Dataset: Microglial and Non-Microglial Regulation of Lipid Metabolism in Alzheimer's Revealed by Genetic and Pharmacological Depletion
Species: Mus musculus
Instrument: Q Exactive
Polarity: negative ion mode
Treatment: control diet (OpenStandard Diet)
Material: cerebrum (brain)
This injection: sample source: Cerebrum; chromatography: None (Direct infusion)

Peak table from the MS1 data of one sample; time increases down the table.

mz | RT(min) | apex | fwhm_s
833.927 | 2.33 | 3.4e4 | 17
834.562 | 2.33 | 3.4e4 | 14
626.444 | 2.33 | 3.3e4 | 5
620.918 | 2.33 | 3.2e4 | 7
610.955 | 2.33 | 3.2e4 | 13
581.272 | 2.33 | 3.1e4 | 4
871.946 | 2.33 | 3.0e4 | 5
674.945 | 2.33 | 3.0e4 | 8
691.525 | 2.33 | 3.0e4 | 14
710.969 | 2.33 | 2.6e4 | 5
983.916 | 2.33 | 2.5e4 | 2
940.925 | 2.33 | 2.4e4 | 8
629.352 | 2.33 | 2.4e4 | 8
826.556 | 2.34 | 4.0e4 | 26
834.484 | 2.34 | 4.0e4 | 5
888.479 | 2.34 | 2.9e4 | 10
760.439 | 2.34 | 4.0e4 | 5
712.368 | 2.34 | 3.7e4 | 9
843.431 | 2.34 | 3.7e4 | 7
661.544 | 2.34 | 3.6e4 | 14
959.420 | 2.34 | 3.4e4 | 19
911.557 | 2.34 | 3.3e4 | 10
984.813 | 2.34 | 3.2e4 | 6
842.948 | 2.34 | 2.8e4 | 6
565.517 | 2.34 | 2.5e4 | 4
723.514 | 2.34 | 2.4e4 | 5
713.491 | 2.35 | 5.0e4 | 35
823.579 | 2.35 | 3.7e4 | 6
759.977 | 2.35 | 3.7e4 | 12
724.447 | 2.35 | 3.0e4 | 8
893.427 | 2.35 | 2.8e4 | 4
638.293 | 2.35 | 2.7e4 | 5
682.475 | 2.35 | 2.5e4 | 7
943.800 | 2.36 | 4.0e4 | 9
754.572 | 2.36 | 3.4e4 | 13
752.846 | 2.36 | 3.3e4 | 13
630.265 | 2.36 | 3.2e4 | 15
973.833 | 2.36 | 3.1e4 | 4
747.495 | 2.36 | 3.1e4 | 4
602.507 | 2.36 | 3.1e4 | 4
927.933 | 2.37 | 4.6e4 | 53
765.307 | 2.37 | 3.1e4 | 4
961.936 | 2.37 | 3.1e4 | 25
862.651 | 2.37 | 3.1e4 | 10
595.492 | 2.37 | 2.8e4 | 4
585.471 | 2.37 | 2.7e4 | 3
766.393 | 2.38 | 2.7e4 | 6
892.530 | 2.39 | 3.4e4 | 16
861.942 | 2.39 | 3.3e4 | 23
853.843 | 2.39 | 3.2e4 | 21
867.519 | 2.39 | 2.9e4 | 7
567.460 | 2.39 | 2.8e4 | 8
640.344 | 2.39 | 2.5e4 | 5
768.954 | 2.39 | 2.4e4 | 3
708.944 | 2.40 | 4.5e4 | 3
749.407 | 2.40 | 3.6e4 | 21
898.505 | 2.40 | 3.5e4 | 19
821.544 | 2.40 | 3.4e4 | 9
806.528 | 2.40 | 3.3e4 | 16
581.512 | 2.40 | 3.0e4 | 23
601.257 | 2.40 | 2.9e4 | 6
637.539 | 2.40 | 2.4e4 | 5
633.325 | 2.40 | 2.4e4 | 3
556.315 | 2.40 | 2.3e4 | 3
874.929 | 2.41 | 4.7e4 | 24
635.448 | 2.41 | 2.7e4 | 4
954.839 | 2.41 | 2.5e4 | 3
657.532 | 2.41 | 2.1e4 | 3
577.453 | 2.42 | 2.4e4 | 2
838.539 | 2.45 | 3.3e4 | 6
809.430 | 2.45 | 3.3e4 | 9
701.529 | 2.45 | 2.0e4 | 5
936.838 | 2.46 | 4.4e4 | 10
800.541 | 2.46 | 4.0e4 | 7
796.510 | 2.46 | 3.6e4 | 10
830.589 | 2.46 | 3.5e4 | 5
594.961 | 2.46 | 3.3e4 | 14
786.391 | 2.46 | 3.2e4 | 7
585.471 | 2.46 | 3.0e4 | 3
940.922 | 2.46 | 2.4e4 | 2
552.271 | 2.46 | 2.2e4 | 2
713.491 | 2.47 | 3.9e4 | 10
785.550 | 2.47 | 3.5e4 | 29
737.590 | 2.47 | 2.7e4 | 6
772.395 | 2.47 | 1.9e4 | 4
768.543 | 2.47 | 1.6e4 | 3
658.442 | 2.48 | 2.4e4 | 3
883.924 | 2.48 | 2.4e4 | 3
788.524 | 2.49 | 4.7e4 | 10
821.542 | 2.49 | 2.2e4 | 7
975.781 | 2.50 | 4.7e4 | 10
741.380 | 2.50 | 4.2e4 | 10
841.531 | 2.50 | 4.0e4 | 9
780.948 | 2.50 | 3.9e4 | 17
844.604 | 2.50 | 3.9e4 | 5
892.615 | 2.50 | 3.7e4 | 10
728.511 | 2.50 | 3.4e4 | 12
678.402 | 2.50 | 3.2e4 | 3
803.560 | 2.50 | 3.1e4 | 15
613.278 | 2.50 | 2.7e4 | 5
846.525 | 2.50 | 2.5e4 | 4
862.556 | 2.50 | 2.5e4 | 5
871.947 | 2.50 | 2.5e4 | 8
964.865 | 2.50 | 2.0e4 | 4
836.575 | 2.52 | 4.2e4 | 8
940.826 | 2.52 | 3.8e4 | 27
867.928 | 2.52 | 3.7e4 | 9
728.375 | 2.52 | 3.4e4 | 4
787.852 | 2.52 | 3.0e4 | 7
907.924 | 2.52 | 3.0e4 | 21
974.918 | 2.52 | 2.7e4 | 7
615.336 | 2.52 | 2.5e4 | 9
918.945 | 2.52 | 2.4e4 | 7
888.479 | 2.52 | 2.3e4 | 5
595.492 | 2.52 | 2.2e4 | 3
874.929 | 2.53 | 5.0e4 | 10
575.442 | 2.53 | 4.9e4 | 7
986.930 | 2.53 | 4.4e4 | 7
576.446 | 2.53 | 4.2e4 | 3
759.977 | 2.53 | 4.1e4 | 6
712.483 | 2.53 | 3.2e4 | 9
657.532 | 2.53 | 2.8e4 | 5
712.438 | 2.53 | 2.7e4 | 4
659.449 | 2.53 | 2.7e4 | 9
743.540 | 2.53 | 2.6e4 | 6
891.924 | 2.54 | 5.0e4 | 8
857.927 | 2.54 | 3.6e4 | 7
940.924 | 2.54 | 2.3e4 | 9
961.936 | 2.54 | 2.3e4 | 7
774.496 | 2.55 | 2.7e4 | 4
560.958 | 2.55 | 2.5e4 | 7
668.443 | 2.55 | 2.2e4 | 4
768.954 | 2.57 | 2.9e4 | 3
595.492 | 2.57 | 2.2e4 | 3
768.543 | 2.57 | 2.0e4 | 10
734.939 | 2.58 | 4.7e4 | 2
802.513 | 2.58 | 4.5e4 | 9
784.935 | 2.58 | 4.1e4 | 6
721.500 | 2.58 | 4.0e4 | 3
697.487 | 2.58 | 3.9e4 | 3
872.838 | 2.58 | 3.4e4 | 18
734.969 | 2.58 | 3.3e4 | 12
779.561 | 2.58 | 3.1e4 | 3
585.451 | 2.58 | 2.8e4 | 2
876.620 | 2.58 | 2.8e4 | 4
689.386 | 2.58 | 2.7e4 | 3
880.502 | 2.58 | 2.6e4 | 5
964.864 | 2.58 | 2.6e4 | 3
802.955 | 2.58 | 2.4e4 | 4
760.439 | 2.58 | 2.3e4 | 9
982.860 | 2.58 | 2.3e4 | 6
820.560 | 2.58 | 2.0e4 | 5
792.951 | 2.58 | 2.0e4 | 4
710.468 | 2.58 | 1.9e4 | 5
774.935 | 2.59 | 4.6e4 | 3
720.470 | 2.59 | 3.6e4 | 4
740.007 | 2.59 | 3.3e4 | 8
712.986 | 2.59 | 3.2e4 | 5
781.531 | 2.59 | 3.1e4 | 4
728.375 | 2.59 | 3.1e4 | 3
738.958 | 2.59 | 2.9e4 | 12
789.526 | 2.59 | 2.5e4 | 13
577.453 | 2.59 | 2.4e4 | 6
729.560 | 2.59 | 2.3e4 | 9
637.538 | 2.59 | 2.2e4 | 3
892.946 | 2.60 | 3.0e4 | 5
917.925 | 2.63 | 2.4e4 | 3
633.324 | 2.63 | 2.3e4 | 9
575.955 | 2.64 | 5.0e4 | 4
571.346 | 2.64 | 4.8e4 | 5
742.536 | 2.64 | 4.8e4 | 5
795.441 | 2.64 | 4.7e4 | 4
844.559 | 2.64 | 4.7e4 | 4
905.619 | 2.64 | 4.7e4 | 5
887.475 | 2.64 | 4.6e4 | 5
593.285 | 2.64 | 4.6e4 | 3
860.589 | 2.64 | 4.5e4 | 5
722.511 | 2.64 | 4.5e4 | 5
586.494 | 2.64 | 4.5e4 | 5
758.531 | 2.64 | 4.4e4 | 5
974.827 | 2.64 | 4.3e4 | 3
575.442 | 2.64 | 4.3e4 | 5
983.809 | 2.64 | 4.2e4 | 5
940.826 | 2.64 | 4.1e4 | 4
700.937 | 2.64 | 4.0e4 | 5
576.446 | 2.64 | 4.0e4 | 4
752.011 | 2.64 | 3.9e4 | 3
711.364 | 2.64 | 3.9e4 | 7
770.525 | 2.64 | 3.8e4 | 4
730.545 | 2.64 | 3.8e4 | 4
927.933 | 2.64 | 3.7e4 | 7
892.615 | 2.64 | 3.7e4 | 3
832.604 | 2.64 | 3.6e4 | 4
603.249 | 2.64 | 3.6e4 | 5
664.346 | 2.64 | 3.5e4 | 5
948.859 | 2.64 | 3.5e4 | 34
794.567 | 2.64 | 3.5e4 | 4
896.979 | 2.64 | 3.4e4 | 5
836.576 | 2.64 | 3.4e4 | 5
862.555 | 2.64 | 3.3e4 | 4
683.469 | 2.64 | 3.2e4 | 9
902.950 | 2.64 | 3.2e4 | 12
993.924 | 2.64 | 3.1e4 | 5
840.932 | 2.64 | 3.1e4 | 23
992.415 | 2.64 | 3.0e4 | 7
613.300 | 2.64 | 2.8e4 | 8
784.936 | 2.64 | 2.8e4 | 10
724.447 | 2.64 | 2.8e4 | 5
553.185 | 2.64 | 2.6e4 | 3
700.414 | 2.64 | 2.5e4 | 7
820.560 | 2.64 | 2.5e4 | 3
736.437 | 2.64 | 2.5e4 | 4
712.438 | 2.64 | 2.3e4 | 5
575.268 | 2.64 | 2.2e4 | 7
670.957 | 2.64 | 2.0e4 | 5
593.448 | 2.65 | 5.0e4 | 4
792.541 | 2.65 | 5.0e4 | 4
721.500 | 2.65 | 4.9e4 | 5
800.541 | 2.65 | 4.8e4 | 3
784.484 | 2.65 | 4.5e4 | 3
559.273 | 2.65 | 4.4e4 | 4
936.839 | 2.65 | 4.3e4 | 3
723.977 | 2.65 | 4.2e4 | 4
744.951 | 2.65 | 4.2e4 | 3
852.572 | 2.65 | 4.2e4 | 3
699.494 | 2.65 | 4.1e4 | 7
724.941 | 2.65 | 4.0e4 | 5
716.520 | 2.65 | 4.0e4 | 6
723.454 | 2.65 | 4.0e4 | 4
850.927 | 2.65 | 3.9e4 | 10
846.524 | 2.65 | 3.9e4 | 5
830.588 | 2.65 | 3.7e4 | 5
842.948 | 2.65 | 3.5e4 | 5
736.390 | 2.65 | 3.5e4 | 7
712.484 | 2.65 | 3.4e4 | 3
640.946 | 2.65 | 3.3e4 | 4
728.557 | 2.65 | 3.3e4 | 8
651.946 | 2.65 | 3.2e4 | 4
900.923 | 2.65 | 3.1e4 | 5
892.484 | 2.65 | 3.0e4 | 6
855.498 | 2.65 | 2.9e4 | 7
585.471 | 2.65 | 2.8e4 | 9
828.458 | 2.65 | 2.7e4 | 4
795.515 | 2.65 | 2.7e4 | 5
613.278 | 2.65 | 2.6e4 | 6
691.525 | 2.65 | 2.5e4 | 5
630.265 | 2.65 | 2.5e4 | 4
862.650 | 2.65 | 2.4e4 | 12
615.336 | 2.65 | 2.3e4 | 5
601.950 | 2.66 | 4.3e4 | 6
708.944 | 2.66 | 4.0e4 | 6
740.382 | 2.66 | 3.8e4 | 4
893.427 | 2.66 | 3.8e4 | 5
909.423 | 2.66 | 3.5e4 | 6
856.507 | 2.66 | 2.8e4 | 3
627.450 | 2.66 | 2.6e4 | 5
678.462 | 2.66 | 2.6e4 | 4
918.944 | 2.66 | 2.6e4 | 9
854.588 | 2.66 | 1.9e4 | 5
821.514 | 2.67 | 4.7e4 | 6
668.443 | 2.67 | 1.9e4 | 4
844.604 | 2.68 | 3.4e4 | 5
641.424 | 2.69 | 3.5e4 | 6
678.462 | 2.69 | 3.2e4 | 4
598.494 | 2.69 | 3.1e4 | 5
650.940 | 2.69 | 2.9e4 | 7
834.564 | 2.69 | 2.5e4 | 6
942.420 | 2.69 | 2.3e4 | 6
834.619 | 2.69 | 2.1e4 | 4
892.946 | 2.72 | 1.9e4 | 4
577.453 | 2.73 | 1.6e4 | 3
796.985 | 2.74 | 2.6e4 | 7
973.834 | 2.74 | 1.8e4 | 8
860.635 | 2.74 | 1.7e4 | 6
853.575 | 2.74 | 1.6e4 | 3
658.442 | 2.74 | 1.6e4 | 5
625.292 | 2.74 | 1.5e4 | 2
600.943 | 2.76 | 1.4e4 | 6
609.286 | 2.77 | 3.3e4 | 4
581.273 | 2.77 | 2.5e4 | 6
871.946 | 2.77 | 1.7e4 | 7
860.541 | 2.77 | 1.4e4 | 6
796.444 | 2.77 | 1.3e4 | 4
909.423 | 2.78 | 4.0e4 | 3
822.525 | 2.78 | 2.9e4 | 12
861.592 | 2.78 | 2.4e4 | 9
723.454 | 2.78 | 2.2e4 | 4
892.615 | 2.78 | 2.0e4 | 5
614.462 | 2.78 | 1.5e4 | 3
727.506 | 2.83 | 5.0e4 | 4
749.529 | 2.83 | 4.7e4 | 3
757.382 | 2.83 | 4.7e4 | 5
924.925 | 2.83 | 4.4e4 | 2
776.435 | 2.83 | 4.4e4 | 5
650.940 | 2.83 | 4.4e4 | 3
650.401 | 2.83 | 4.3e4 | 5
874.928 | 2.83 | 4.2e4 | 5
771.392 | 2.83 | 3.9e4 | 3
760.439 | 2.83 | 3.8e4 | 6
948.858 | 2.83 | 3.5e4 | 8
759.475 | 2.83 | 3.4e4 | 3
826.555 | 2.83 | 3.3e4 | 5
937.938 | 2.83 | 3.2e4 | 5
674.942 | 2.83 | 3.2e4 | 5
609.451 | 2.83 | 3.2e4 | 3
826.513 | 2.83 | 3.0e4 | 5
833.926 | 2.83 | 3.0e4 | 5
633.324 | 2.83 | 2.9e4 | 6
856.507 | 2.83 | 2.9e4 | 5
861.546 | 2.83 | 2.8e4 | 5
615.336 | 2.83 | 2.8e4 | 3
689.386 | 2.83 | 2.8e4 | 10
629.352 | 2.83 | 2.8e4 | 5
795.514 | 2.83 | 2.7e4 | 2
984.812 | 2.83 | 2.6e4 | 5
754.572 | 2.83 | 2.6e4 | 5
738.958 | 2.83 | 2.6e4 | 6
834.566 | 2.83 | 2.5e4 | 3
943.800 | 2.83 | 2.4e4 | 9
670.957 | 2.83 | 2.3e4 | 5
678.402 | 2.83 | 2.3e4 | 4
553.184 | 2.83 | 2.2e4 | 9
888.479 | 2.83 | 2.1e4 | 7
867.520 | 2.83 | 2.0e4 | 7
802.956 | 2.83 | 1.9e4 | 5
558.332 | 2.83 | 1.8e4 | 6
793.435 | 2.84 | 5.0e4 | 5
758.932 | 2.84 | 5.0e4 | 6
975.778 | 2.84 | 4.7e4 | 4
773.992 | 2.84 | 4.7e4 | 4
676.440 | 2.84 | 4.3e4 | 5
860.589 | 2.84 | 4.1e4 | 5
726.438 | 2.84 | 3.9e4 | 9
809.430 | 2.84 | 3.8e4 | 2
974.917 | 2.84 | 3.7e4 | 5
834.559 | 2.84 | 3.5e4 | 5
734.939 | 2.84 | 3.5e4 | 6
567.460 | 2.84 | 3.4e4 | 4
734.468 | 2.84 | 3.4e4 | 4
577.453 | 2.84 | 3.4e4 | 4
678.463 | 2.84 | 3.2e4 | 4
970.841 | 2.84 | 3.1e4 | 5
784.984 | 2.84 | 3.0e4 | 5
832.605 | 2.84 | 2.8e4 | 8
838.539 | 2.84 | 2.6e4 | 10
598.494 | 2.84 | 2.6e4 | 4
893.427 | 2.84 | 2.5e4 | 8
595.492 | 2.84 | 2.5e4 | 5
559.309 | 2.84 | 2.5e4 | 5
692.444 | 2.84 | 2.5e4 | 6
959.921 | 2.84 | 2.4e4 | 5
940.946 | 2.84 | 2.4e4 | 6
819.515 | 2.84 | 2.4e4 | 5
585.471 | 2.84 | 2.2e4 | 9
855.498 | 2.84 | 2.2e4 | 5
877.937 | 2.84 | 2.2e4 | 5
640.344 | 2.84 | 2.1e4 | 4
737.591 | 2.84 | 1.9e4 | 4
954.839 | 2.85 | 2.5e4 | 14
807.931 | 2.86 | 2.6e4 | 11
918.944 | 2.86 | 2.2e4 | 4
758.495 | 2.86 | 1.8e4 | 8
806.529 | 2.87 | 2.8e4 | 6
860.635 | 2.87 | 1.4e4 | 4
817.931 | 2.88 | 3.9e4 | 6
780.948 | 2.88 | 3.1e4 | 9
630.374 | 2.88 | 2.2e4 | 10
950.920 | 2.88 | 1.9e4 | 4
964.864 | 2.88 | 1.6e4 | 5
975.422 | 2.88 | 1.4e4 | 5
974.828 | 2.93 | 4.8e4 | 5
710.444 | 2.93 | 4.7e4 | 6
976.421 | 2.93 | 4.6e4 | 5
574.955 | 2.93 | 4.6e4 | 25
859.930 | 2.93 | 4.1e4 | 13
749.407 | 2.93 | 3.8e4 | 5
818.529 | 2.93 | 3.8e4 | 6
678.462 | 2.93 | 3.3e4 | 14
887.607 | 2.93 | 3.2e4 | 11
892.530 | 2.93 | 3.1e4 | 8
585.451 | 2.93 | 3.0e4 | 10
911.557 | 2.93 | 2.8e4 | 5
704.959 | 2.93 | 2.4e4 | 4
661.544 | 2.93 | 2.4e4 | 2
712.985 | 2.93 | 2.3e4 | 3
954.838 | 2.93 | 2.3e4 | 6
656.940 | 2.93 | 2.2e4 | 5
759.433 | 2.94 | 3.2e4 | 5
990.921 | 2.96 | 5.0e4 | 5
700.936 | 2.96 | 5.0e4 | 5
956.920 | 2.96 | 5.0e4 | 13
822.575 | 2.96 | 4.6e4 | 5
734.938 | 2.96 | 4.2e4 | 5
713.993 | 2.96 | 3.8e4 | 4
809.429 | 2.96 | 3.6e4 | 7
943.424 | 2.96 | 3.5e4 | 2
920.940 | 2.96 | 3.4e4 | 5
933.920 | 2.96 | 3.2e4 | 5
759.977 | 2.96 | 2.9e4 | 4
736.390 | 2.96 | 2.9e4 | 6
